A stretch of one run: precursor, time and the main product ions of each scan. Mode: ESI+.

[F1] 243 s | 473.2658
341.1048 48
357.2097 55
372.2246 30
391.0602 33
393.3463 33
415.1787 64
441.1933 28
454.3785 34
455.3597 100
456.3555 66

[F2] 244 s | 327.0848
98.9844 20
116.0708 54
125.0365 4
174.9930 6
194.0098 100
238.0372 4
245.1654 4
263.2271 4
282.2426 8
324.0811 4

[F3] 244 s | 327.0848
116.0953 89
175.0261 32
177.2011 21
193.9972 91
250.9957 100
266.2781 23
267.1750 23
282.2847 68
308.3326 25
309.2683 71

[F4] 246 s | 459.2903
239.1777 22
295.1802 64
316.3095 2
399.1710 6
399.9544 4
401.1822 100
441.4362 14
442.3540 85
449.8862 4

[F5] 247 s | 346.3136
91.1035 9
119.1250 10
157.2068 6
200.2155 11
284.1782 26
285.2693 100
311.2896 12
327.6512 7
328.3571 55
329.1856 8

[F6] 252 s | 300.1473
123.9861 1
194.9180 1
238.2171 1
239.2217 2
286.3113 1
300.1454 100

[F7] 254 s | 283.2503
116.0395 72
135.0528 13
185.2375 20
210.2388 15
223.0283 21
240.2433 12
241.2104 16
247.1703 19
265.1771 100
266.2081 16

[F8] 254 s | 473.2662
105.0613 21
225.2085 23
320.8996 22
357.2142 22
373.2059 31
387.1811 58
390.9899 23
412.8331 31
415.0657 100
456.4227 64

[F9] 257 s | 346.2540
102.0238 5
118.0805 4
200.2036 43
254.1888 27
264.2241 21
284.2703 100
285.3501 50
327.3656 43
328.4039 20
329.3340 9

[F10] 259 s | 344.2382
167.0002 4
241.0002 43
262.2936 19
263.0569 10
264.0690 8
282.2356 84
283.2844 100
286.0450 9
325.3886 5
327.2962 68

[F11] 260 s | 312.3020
88.0745 16
149.0705 100
150.1044 96
252.2310 20
254.2186 11
256.2547 27
266.3313 14
290.0793 15
294.1711 71
295.1704 50

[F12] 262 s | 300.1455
113.1166 1
138.1814 1
178.0422 1
239.2213 2
278.0107 1
300.1454 100

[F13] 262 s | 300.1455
129.1314 16
144.0981 8
217.0052 16
223.1784 8
238.1631 100
239.2227 46
254.2613 84
264.2459 6
268.2575 9
282.3184 64

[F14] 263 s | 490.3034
197.2346 13
261.0445 12
377.2796 10
404.9520 20
408.9644 12
428.3895 13
432.2262 17
449.2935 11
472.5584 18
473.3090 100

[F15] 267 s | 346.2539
128.0171 10
200.1872 52
211.2577 11
254.2632 100
264.1487 89
286.2223 28
305.2448 16
327.3107 27
328.3224 35
329.2403 24

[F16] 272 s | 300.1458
134.8480 1
224.8452 1
224.9982 1
238.2172 2
239.2209 2
239.2496 6
276.2036 1
282.2438 1
300.1454 100

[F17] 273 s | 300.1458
90.1148 4
167.1273 6
225.2202 4
238.2838 48
239.2371 100
241.2806 2
254.2773 12
281.3283 4
282.2145 38
283.3034 21

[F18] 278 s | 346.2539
120.0222 16
147.1763 15
200.2090 14
229.2429 21
254.2957 36
264.2310 31
285.3212 23
288.0798 14
328.3708 100
338.2234 18

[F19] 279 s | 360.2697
118.0038 25
200.1113 72
214.1263 100
232.9552 34
234.2498 21
277.9993 25
285.2277 25
319.1711 42
342.2712 78
343.3551 44

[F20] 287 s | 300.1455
90.0556 1
91.9156 1
166.1446 1
192.2336 1
217.0560 1
248.1202 1
290.6907 1
300.1454 100

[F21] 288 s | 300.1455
90.1107 43
152.1579 5
168.1539 27
169.1010 7
180.1478 15
238.2845 100
254.2616 7
265.1600 7
282.2896 94
283.2455 36

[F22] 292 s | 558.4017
137.0218 21
338.9707 24
368.2699 24
457.3959 53
458.8394 53
473.1537 33
500.5303 22
517.2816 22
540.1746 79
541.3628 100

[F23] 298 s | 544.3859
307.0726 16
339.3296 11
387.2371 16
396.1865 12
453.3987 13
457.3253 58
459.0706 17
463.1229 31
526.5084 46
527.3625 100

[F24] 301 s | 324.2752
263.2720 100
296.3183 3
306.2792 5
307.2915 76

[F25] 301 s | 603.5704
177.1072 32
265.2444 71
302.3583 85
420.8945 21
510.1860 100
521.1642 41
524.8511 20
545.2190 62
585.3299 62
586.4565 22

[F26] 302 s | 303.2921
220.9702 2
240.2333 15
241.2360 30
242.2392 100
303.2906 19

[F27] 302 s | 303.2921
240.2154 20
241.2324 100
242.2052 43

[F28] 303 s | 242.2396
100.1241 12
110.1235 26
129.0238 6
168.0647 16
169.0764 8
185.1334 28
207.1270 7
224.2233 100
225.2097 22
234.0158 10

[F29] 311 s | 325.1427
142.9689 100
207.1552 13
209.2258 24
251.2018 10
263.2118 55
264.2515 78
265.2877 8
279.1432 22
283.0384 8
306.2475 20

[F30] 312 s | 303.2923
240.1944 18
241.2378 51
242.2137 100

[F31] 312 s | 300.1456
90.0552 12
93.9010 1
93.9507 1
101.9842 1
211.2076 2
247.3026 1
282.2438 6
300.1456 100

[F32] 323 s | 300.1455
94.0522 1
142.1510 1
269.7193 1
300.1455 100

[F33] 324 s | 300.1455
69.1034 8
147.1596 4
194.7842 6
254.2763 13
256.1876 6
258.2945 3
268.2808 31
282.3073 73
283.3208 100
288.0779 17

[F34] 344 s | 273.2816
241.2365 16
242.2394 100
256.2552 19
273.2816 74

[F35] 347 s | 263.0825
105.0907 69
133.1300 100
149.1361 55
181.2031 5
194.1461 23
197.1387 60
221.2273 19
227.1775 19
246.2852 35
256.0421 28

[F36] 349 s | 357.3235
129.0634 13
135.1720 14
201.1106 15
227.2136 13
247.2629 19
265.2622 74
283.2466 51
301.3543 15
325.2196 13
339.2336 100

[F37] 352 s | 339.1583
142.9101 100
149.1147 7
246.2529 10
265.3335 29
267.2690 7
282.1999 6
302.2829 22
304.2485 5
320.2447 6
321.3908 41

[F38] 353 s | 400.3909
153.9590 5
190.0255 5
232.1705 70
233.1737 100
237.2818 5
239.1753 4
261.9635 4
301.0552 5
329.9762 4
371.7419 5

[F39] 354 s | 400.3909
88.1151 3
102.0775 42
199.1505 3
232.1718 44
233.2159 100
299.2650 14
300.2451 20
313.3777 8
382.3694 9
383.3177 10

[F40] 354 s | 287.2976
177.0679 1
240.2328 3
241.2366 20
242.2396 21
287.2974 100

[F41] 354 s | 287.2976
240.2939 16
241.2794 100
242.2833 21

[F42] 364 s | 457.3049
119.9092 24
188.9189 23
211.1342 22
322.3251 21
330.0008 23
348.3434 24
363.0544 23
372.1662 30
397.7361 24
457.3087 100

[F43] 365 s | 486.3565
348.3831 2
353.3358 3
360.3766 2
399.2581 48
427.4592 4
428.3901 3
432.4294 2
445.3415 2
468.1799 12
469.3948 100

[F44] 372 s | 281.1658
149.0250 11
150.0301 17
150.9885 21
205.0171 24
206.0746 46
207.0251 100
263.2899 5

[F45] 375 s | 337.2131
111.1381 6
239.1477 4
246.1886 14
263.2765 8
273.3041 8
279.1129 13
301.3255 9
319.3799 100
320.3803 14
322.1078 5

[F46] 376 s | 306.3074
91.0568 24
92.0655 11
212.2089 53
213.1995 100
214.2137 6

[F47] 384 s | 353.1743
142.8715 100
153.1245 4
253.2428 5
279.1790 19
281.2599 13
292.2593 6
307.3418 5
321.3820 6
335.3353 46
336.2776 32

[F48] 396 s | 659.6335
269.2272 23
329.2987 30
331.3408 40
577.2628 49
578.4307 44
592.5291 24
601.4986 22
641.6448 79
642.4688 100
659.6423 42

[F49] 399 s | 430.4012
98.0730 6
98.9843 9
102.1281 100
165.1791 7
324.0386 8
343.3200 7
362.7012 7
409.5021 7
415.9585 6

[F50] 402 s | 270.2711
85.1155 10
109.0051 10
124.1030 8
170.1455 100
188.0081 6
211.1805 30
212.1960 47
233.0664 9
252.2661 54
253.2237 24

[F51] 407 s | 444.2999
298.3092 7
325.3774 7
340.6971 7
359.1369 10
364.3528 8
384.4171 10
391.3534 9
416.4745 7
425.3304 13
427.4438 100

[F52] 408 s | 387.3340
123.1231 11
165.1366 12
235.2672 9
286.2956 10
305.0540 12
327.0546 11
329.2397 100
357.3786 13
359.4003 8
369.2571 70

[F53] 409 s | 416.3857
88.0578 100
119.1458 13
265.7021 10
279.3335 9
329.2779 65
356.1218 13
358.2910 13
372.3013 9
374.0262 12
399.4346 61

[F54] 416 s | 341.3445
84.0794 100
114.0691 25
267.3202 20
268.3230 3

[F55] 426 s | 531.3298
359.2939 21
389.3534 22
390.3491 87
471.3229 26
472.3930 11
473.3080 100
485.4131 33
513.4526 51
514.4972 12
522.1530 11

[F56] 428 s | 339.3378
84.0699 100
97.1281 2
114.1418 21
265.1367 5
270.3305 2
279.2547 3
321.3939 28

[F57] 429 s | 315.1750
117.0289 100
121.1487 4
193.0677 16
195.1792 3
297.3076 12
298.3585 2

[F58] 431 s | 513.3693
271.3220 2
327.2928 4
374.0042 8
375.2370 100
453.1348 3
454.1490 9
455.1984 74
494.7242 3
495.4341 12
496.4111 7

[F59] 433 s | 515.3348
104.1073 5
135.0809 8
184.0739 9
277.1629 21
295.1736 100

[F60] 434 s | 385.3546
225.1687 3
255.2254 6
273.0974 5
297.2802 5
313.2998 4
325.2680 7
326.7018 8
327.3861 100
367.4324 30
368.3679 3

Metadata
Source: Homo sapiens
MS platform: LTQ Orbitrap Velos
Preparation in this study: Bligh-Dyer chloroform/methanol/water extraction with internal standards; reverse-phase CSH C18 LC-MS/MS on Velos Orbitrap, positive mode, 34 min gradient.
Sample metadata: strain: HEK293T; treatment: viral protein orf9b plasmid; material: cells; time: 48 h
Data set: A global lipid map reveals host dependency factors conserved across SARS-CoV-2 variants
